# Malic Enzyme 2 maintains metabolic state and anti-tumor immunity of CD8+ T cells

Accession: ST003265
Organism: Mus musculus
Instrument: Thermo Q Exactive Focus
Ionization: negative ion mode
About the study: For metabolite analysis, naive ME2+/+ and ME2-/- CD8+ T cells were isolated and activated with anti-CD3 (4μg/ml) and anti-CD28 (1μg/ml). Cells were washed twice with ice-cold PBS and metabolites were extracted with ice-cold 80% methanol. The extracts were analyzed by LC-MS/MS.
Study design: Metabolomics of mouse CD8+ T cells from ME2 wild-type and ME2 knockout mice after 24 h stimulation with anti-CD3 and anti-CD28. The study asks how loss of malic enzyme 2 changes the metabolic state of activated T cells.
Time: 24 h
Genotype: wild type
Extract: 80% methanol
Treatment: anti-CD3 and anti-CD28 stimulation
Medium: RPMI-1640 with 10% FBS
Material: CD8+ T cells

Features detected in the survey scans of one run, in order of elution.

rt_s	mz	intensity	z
343	865.508	1.7e5	-
343	695.653	1.5e5	-
346	513.997	3.3e5	-
346	980.015	2.2e5	-
346	903.763	1.8e5	-
346	982.012	1.4e5	-
346	836.258	1.4e5	-
346	863.011	1.4e5	-
347	821.005	1.5e5	-
348	410.653	3.0e5	-
348	695.669	1.8e5	-
348	750.335	1.6e5	-
348	599.493	1.4e5	-
348	771.754	1.4e5	-
348	785.324	1.3e5	-
349	425.658	2.5e5	-
349	863.511	1.8e5	-
350	217.043	1.7e6	1
350	693.337	7.2e5	1
350	851.258	1.8e5	-
350	841.245	1.4e5	-
351	888.514	1.6e5	-
352	623.332	2.2e5	-
352	841.336	2.2e5	-
352	838.328	1.8e5	-
353	875.763	2.4e5	-
354	906.258	1.7e5	-
355	515.328	3.3e5	-
355	837.677	1.6e5	-
356	695.653	1.6e5	-
357	852.257	1.3e5	-
358	878.005	1.8e5	-
358	903.263	1.8e5	-
358	698.316	1.6e5	-
358	392.319	1.4e5	-
358	785.324	1.4e5	-
358	840.745	1.3e5	2
359	874.009	4.2e5	-
359	835.511	3.4e5	-
359	465.986	3.2e5	-
360	834.513	1.6e5	-
361	106.041	2.0e6	-
361	83.025	7.7e5	-
362	981.347	1.9e5	-
362	925.681	1.6e5	-
362	879.005	1.5e5	-
362	799.344	1.5e5	-
363	836.345	1.5e5	-
363	467.465	1.5e5	-
363	691.340	1.3e5	-
364	852.756	1.4e5	-
364	818.343	1.4e5	-
365	905.261	1.8e5	-
365	728.007	1.7e5	1
365	890.259	1.6e5	-
365	697.001	1.5e5	-
365	786.655	1.3e5	-
366	679.663	1.6e5	-
367	126.905	7.1e5	-
367	492.488	3.3e5	-
367	878.505	1.5e5	-
367	893.750	1.4e5	-
368	838.341	1.7e5	-
368	870.014	1.5e5	-
369	764.674	4.2e5	-
369	837.257	2.2e5	-
369	594.500	1.4e5	-
370	839.008	7.3e5	-
370	770.755	1.7e5	-
370	657.336	1.7e5	-
371	982.012	1.5e5	-
373	391.653	1.4e5	-
373	625.329	1.4e5	-
373	919.509	1.4e5	-
374	555.323	1.6e5	-
375	767.337	5.0e5	-
375	486.496	1.4e5	-
376	542.495	2.6e5	-
376	839.658	1.7e5	-
376	693.670	1.5e5	-
376	502.320	1.4e5	-
376	902.764	1.3e5	-
377	704.501	1.5e5	-
377	766.339	1.4e5	-
377	499.324	1.4e5	-
378	787.002	2.8e5	-
378	944.015	1.5e5	-
381	606.995	3.5e5	-
382	894.007	1.5e5	-
383	836.345	1.4e5	-
383	676.335	3.2e5	-
383	982.677	1.5e5	-
383	733.000	1.5e5	-
384	890.013	3.5e5	-
384	838.253	2.9e5	-
384	848.762	1.3e5	2
385	677.666	2.9e5	-
385	819.674	1.9e5	-
385	639.668	1.8e5	-
386	487.495	3.3e5	-
